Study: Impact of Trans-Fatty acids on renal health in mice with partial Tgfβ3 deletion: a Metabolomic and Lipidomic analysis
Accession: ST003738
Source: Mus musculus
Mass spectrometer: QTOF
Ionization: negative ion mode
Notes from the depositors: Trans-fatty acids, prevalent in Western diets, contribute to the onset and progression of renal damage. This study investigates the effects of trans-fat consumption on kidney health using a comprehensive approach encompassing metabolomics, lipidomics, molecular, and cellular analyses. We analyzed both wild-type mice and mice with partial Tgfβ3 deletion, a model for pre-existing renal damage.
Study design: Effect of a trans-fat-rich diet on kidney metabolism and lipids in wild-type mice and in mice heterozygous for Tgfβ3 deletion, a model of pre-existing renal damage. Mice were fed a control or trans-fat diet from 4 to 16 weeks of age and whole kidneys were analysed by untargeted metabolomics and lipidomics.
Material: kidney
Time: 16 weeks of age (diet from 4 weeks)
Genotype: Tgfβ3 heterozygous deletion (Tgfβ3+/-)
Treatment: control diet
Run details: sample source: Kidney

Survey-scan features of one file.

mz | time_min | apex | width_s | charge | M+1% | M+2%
143.961 | 27.38 | 1.5e3 | 43 | - | - | -
312.172 | 27.38 | 1.0e3 | 92 | - | - | -
310.962 | 27.38 | 1.0e3 | 10 | - | - | -
129.937 | 27.40 | 1.4e3 | 7 | - | - | -
308.977 | 27.40 | 1.2e3 | 13 | - | - | -
137.908 | 27.40 | 1.1e3 | 21 | - | - | -
334.870 | 27.43 | 1.0e3 | 8 | - | - | -
330.898 | 27.43 | 9.7e2 | 29 | - | - | -
191.931 | 27.45 | 9.5e2 | 9 | - | - | -
874.943 | 27.46 | 1.0e3 | 175 | - | - | -
306.915 | 27.48 | 9.8e2 | 79 | - | - | -
229.916 | 27.51 | 1.1e3 | 68 | - | - | -
806.978 | 27.51 | 1.1e3 | 250 | - | - | -
190.999 | 27.51 | 1.0e3 | 17 | - | - | -
439.888 | 27.53 | 1.0e3 | 35 | - | - | -
137.904 | 27.55 | 1.0e3 | 20 | - | - | -
160.986 | 27.56 | 2.7e3 | 15 | - | - | -
128.997 | 27.56 | 1.2e3 | 145 | - | - | -
203.944 | 27.56 | 1.2e3 | 16 | - | - | -
115.991 | 27.58 | 1.8e3 | 187 | - | - | -
200.987 | 27.58 | 1.4e3 | 58 | - | - | -
180.900 | 27.60 | 2.1e3 | 51 | - | - | -
270.980 | 27.60 | 1.2e3 | 64 | - | - | -
322.890 | 27.61 | 1.2e3 | 73 | - | - | -
89.025 | 27.65 | 1.2e3 | 11 | - | - | -
134.988 | 27.65 | 1.1e3 | 18 | - | - | -
263.868 | 27.68 | 1.0e3 | 59 | - | - | -
788.943 | 27.78 | 3.2e3 | 494 | - | - | -
1024.941 | 27.78 | 1.1e3 | 69 | - | - | -
219.967 | 27.81 | 1.1e3 | 81 | - | - | -
137.908 | 27.85 | 1.1e3 | 20 | - | - | -
305.913 | 27.85 | 1.0e3 | 6 | - | - | -
204.941 | 27.86 | 2.3e3 | 75 | - | - | -
165.938 | 27.86 | 1.0e3 | 44 | - | - | -
274.993 | 27.86 | 9.7e2 | 36 | - | - | -
160.986 | 27.91 | 2.8e3 | 8 | - | - | -
322.977 | 27.91 | 1.1e3 | 69 | - | - | -
160.976 | 27.93 | 2.1e3 | 34 | - | - | -
264.999 | 27.93 | 9.4e2 | 16 | - | - | -
103.977 | 27.95 | 1.2e3 | 257 | - | - | -
439.888 | 27.98 | 1.1e3 | 24 | - | - | -
91.922 | 28.00 | 2.7e3 | 8 | - | - | -
172.870 | 28.00 | 1.2e3 | 110 | - | - | -
247.927 | 28.00 | 1.0e3 | 20 | - | - | -
365.889 | 28.05 | 1.0e3 | 26 | - | - | -
170.871 | 28.06 | 1.5e3 | 402 | - | - | -
539.900 | 28.06 | 1.0e3 | 35 | - | - | -
130.889 | 28.08 | 1.3e3 | 175 | - | - | -
374.956 | 28.08 | 1.2e3 | 80 | - | - | -
462.879 | 28.08 | 1.1e3 | 22 | - | - | -
160.989 | 28.11 | 3.0e3 | 48 | - | - | -
946.950 | 28.11 | 9.8e2 | 90 | - | - | -
488.830 | 28.13 | 9.6e2 | 109 | - | - | -
180.904 | 28.15 | 1.8e3 | 13 | - | - | -
247.890 | 28.15 | 1.0e3 | 29 | - | - | -
295.989 | 28.15 | 9.9e2 | 25 | - | - | -
254.935 | 28.16 | 1.6e3 | 101 | - | - | -
392.883 | 28.16 | 1.0e3 | 116 | - | - | -
187.945 | 28.20 | 1.2e3 | 12 | - | - | -
182.898 | 28.21 | 9.6e2 | 23 | - | - | -
93.999 | 28.25 | 1.2e3 | 153 | - | - | -
135.908 | 28.26 | 2.5e3 | 7 | - | - | -
370.002 | 28.26 | 1.2e3 | 288 | - | - | -
188.933 | 28.30 | 1.1e3 | 20 | - | - | -
336.879 | 28.30 | 9.6e2 | 15 | - | - | -
200.987 | 28.31 | 1.1e3 | 45 | - | - | -
116.986 | 28.33 | 1.5e3 | 10 | - | - | -
135.902 | 28.35 | 2.7e3 | 34 | - | - | -
137.907 | 28.36 | 1.1e3 | 23 | - | - | -
217.952 | 28.38 | 1.3e3 | 246 | - | - | -
247.964 | 28.38 | 9.6e2 | 17 | - | - | -
461.884 | 28.40 | 1.0e3 | 13 | - | - | -
203.943 | 28.41 | 1.1e3 | 17 | - | - | -
207.920 | 28.43 | 9.8e2 | 13 | - | - | -
140.996 | 28.43 | 9.6e2 | 16 | - | - | -
540.973 | 28.43 | 9.5e2 | 46 | - | - | -
250.145 | 28.43 | 9.5e2 | 45 | - | - | -
388.875 | 28.45 | 1.0e3 | 123 | - | - | -
1024.929 | 28.46 | 9.9e2 | 6 | - | - | -
129.936 | 28.51 | 1.0e3 | 13 | - | - | -
163.978 | 28.53 | 1.1e3 | 34 | - | - | -
123.877 | 28.55 | 1.0e3 | 10 | - | - | -
337.205 | 28.55 | 1.0e3 | 160 | - | - | -
143.961 | 28.58 | 1.6e3 | 50 | - | - | -
312.982 | 28.58 | 1.1e3 | 28 | - | - | -
180.903 | 28.60 | 2.3e3 | 6 | - | - | -
270.981 | 28.60 | 1.1e3 | 12 | - | - | -
286.973 | 28.60 | 1.1e3 | 60 | - | - | -
236.928 | 28.60 | 1.0e3 | 13 | - | - | -
128.878 | 28.61 | 2.4e3 | 511 | - | - | -
462.879 | 28.61 | 1.2e3 | 54 | - | - | -
439.889 | 28.61 | 9.6e2 | 25 | - | - | -
135.902 | 28.63 | 2.8e3 | 13 | - | - | -
270.977 | 28.63 | 1.2e3 | 22 | - | - | -
222.950 | 28.63 | 1.1e3 | 41 | - | - | -
375.844 | 28.65 | 1.1e3 | 135 | - | - | -
117.936 | 28.65 | 9.5e2 | 25 | - | - | -
180.899 | 28.66 | 1.8e3 | 9 | - | - | -
528.971 | 28.66 | 9.8e2 | 101 | - | - | -
336.874 | 28.68 | 1.4e3 | 43 | - | - | -
160.976 | 28.70 | 2.1e3 | 38 | - | - | -
172.954 | 28.70 | 1.2e3 | 48 | - | - | -
160.989 | 28.71 | 3.0e3 | 60 | - | - | -
143.961 | 28.75 | 1.6e3 | 6 | - | - | -
200.941 | 28.75 | 1.1e3 | 134 | - | - | -
232.938 | 28.75 | 9.8e2 | 8 | - | - | -
366.905 | 28.76 | 1.1e3 | 126 | - | - | -
324.885 | 28.76 | 1.0e3 | 13 | - | - | -
216.943 | 28.78 | 1.1e3 | 66 | - | - | -
264.999 | 28.78 | 9.5e2 | 36 | - | - | -
888.936 | 28.80 | 3.1e3 | 373 | - | - | -
219.951 | 28.80 | 1.1e3 | 7 | - | - | -
165.938 | 28.80 | 9.4e2 | 32 | - | - | -
306.913 | 28.81 | 1.1e3 | 39 | - | - | -
116.986 | 28.83 | 1.3e3 | 13 | - | - | -
225.026 | 28.83 | 1.2e3 | 193 | - | - | -
301.931 | 28.83 | 1.0e3 | 42 | - | - | -
268.897 | 28.85 | 1.1e3 | 18 | - | - | -
362.942 | 28.85 | 1.0e3 | 63 | - | - | -
131.968 | 28.86 | 1.1e3 | 27 | - | - | -
305.914 | 28.86 | 9.4e2 | 7 | - | - | -
190.977 | 28.88 | 9.7e2 | 11 | - | - | -
142.965 | 28.88 | 9.4e2 | 9 | - | - | -
263.869 | 28.90 | 1.2e3 | 53 | - | - | -
203.945 | 28.90 | 1.0e3 | 9 | - | - | -
488.965 | 28.96 | 1.2e3 | 202 | - | - | -
95.953 | 28.96 | 9.9e2 | 20 | - | - | -
838.939 | 29.00 | 3.4e3 | 428 | - | - | -
187.944 | 29.01 | 1.2e3 | 22 | - | - | -
374.956 | 29.01 | 1.0e3 | 21 | - | - | -
270.979 | 29.03 | 1.1e3 | 72 | - | - | -
322.888 | 29.03 | 1.1e3 | 12 | - | - | -
172.871 | 29.05 | 1.1e3 | 57 | - | - | -
742.958 | 29.05 | 9.6e2 | 44 | - | - | -
143.936 | 29.10 | 1.3e3 | 85 | - | - | -
222.949 | 29.10 | 9.5e2 | 24 | - | - | -
688.950 | 29.11 | 2.8e3 | 632 | - | - | -
336.875 | 29.11 | 1.2e3 | 14 | - | - | -
187.947 | 29.13 | 1.2e3 | 19 | - | - | -
236.931 | 29.15 | 1.2e3 | 25 | - | - | -
488.830 | 29.16 | 1.0e3 | 55 | - | - | -
461.884 | 29.16 | 9.8e2 | 27 | - | - | -
91.922 | 29.18 | 3.4e3 | 40 | - | - | -
165.938 | 29.18 | 1.1e3 | 29 | - | - | -
143.961 | 29.20 | 1.9e3 | 50 | - | - | -
136.863 | 29.20 | 1.7e3 | 306 | - | - | -
180.914 | 29.20 | 1.2e3 | 18 | - | - | -
312.172 | 29.20 | 9.8e2 | 51 | - | - | -
132.868 | 29.21 | 3.7e3 | 332 | - | - | -
263.869 | 29.23 | 1.2e3 | 81 | - | - | -
305.914 | 29.23 | 1.1e3 | 55 | - | - | -
135.909 | 29.26 | 2.7e3 | 11 | - | - | -
247.927 | 29.26 | 1.2e3 | 43 | - | - | -
388.874 | 29.28 | 1.1e3 | 13 | - | - | -
442.882 | 29.30 | 9.5e2 | 12 | - | - | -
160.989 | 29.31 | 3.2e3 | 129 | - | - | -
180.900 | 29.33 | 2.0e3 | 30 | - | - | -
456.861 | 29.33 | 1.0e3 | 33 | - | - | -
184.920 | 29.33 | 1.0e3 | 19 | - | - | -
375.951 | 29.35 | 1.8e3 | 275 | - | - | -
247.963 | 29.35 | 9.8e2 | 57 | - | - | -
216.967 | 29.36 | 1.4e3 | 132 | - | - | -
203.941 | 29.40 | 1.2e3 | 73 | - | - | -
134.865 | 29.45 | 4.3e3 | 374 | - | - | -
187.944 | 29.45 | 1.5e3 | 21 | - | - | -
321.895 | 29.45 | 9.8e2 | 28 | - | - | -
191.947 | 29.46 | 1.8e3 | 30 | - | - | -
146.987 | 29.46 | 1.1e3 | 9 | - | - | -
202.941 | 29.50 | 2.2e3 | 131 | - | - | -
336.870 | 29.50 | 1.1e3 | 12 | - | - | -
116.898 | 29.50 | 1.1e3 | 21 | - | - | -
324.992 | 29.50 | 1.1e3 | 21 | - | - | -
392.882 | 29.51 | 1.0e3 | 21 | - | - | -
266.151 | 29.51 | 9.6e2 | 16 | - | - | -
180.904 | 29.53 | 1.6e3 | 7 | - | - | -
387.878 | 29.53 | 1.4e3 | 251 | - | - | -
118.897 | 29.53 | 1.0e3 | 66 | - | - | -
388.875 | 29.55 | 1.1e3 | 38 | - | - | -
160.976 | 29.60 | 1.9e3 | 8 | - | - | -
148.901 | 29.61 | 1.4e3 | 189 | - | - | -
117.936 | 29.61 | 1.1e3 | 69 | - | - | -
135.902 | 29.63 | 2.3e3 | 6 | - | - | -
471.838 | 29.65 | 1.1e3 | 141 | - | - | -
461.883 | 29.65 | 1.0e3 | 17 | - | - | -
190.999 | 29.65 | 1.0e3 | 50 | - | - | -
145.896 | 29.66 | 1.3e3 | 55 | - | - | -
94.981 | 29.66 | 1.2e3 | 54 | - | - | -
365.889 | 29.66 | 1.0e3 | 107 | - | - | -
606.038 | 29.68 | 1.0e3 | 261 | - | - | -
522.966 | 29.70 | 1.3e3 | 87 | - | - | -
178.977 | 29.70 | 1.3e3 | 10 | - | - | -
392.882 | 29.70 | 1.0e3 | 14 | - | - | -
105.014 | 29.71 | 1.2e3 | 165 | - | - | -
188.932 | 29.71 | 9.9e2 | 14 | - | - | -
290.933 | 29.73 | 9.8e2 | 72 | - | - | -
187.943 | 29.75 | 1.3e3 | 12 | - | - | -
181.901 | 29.75 | 9.7e2 | 35 | - | - | -
384.983 | 29.76 | 2.1e3 | 294 | - | - | -
524.975 | 29.76 | 1.1e3 | 16 | - | - | -
324.893 | 29.76 | 9.7e2 | 9 | - | - | -
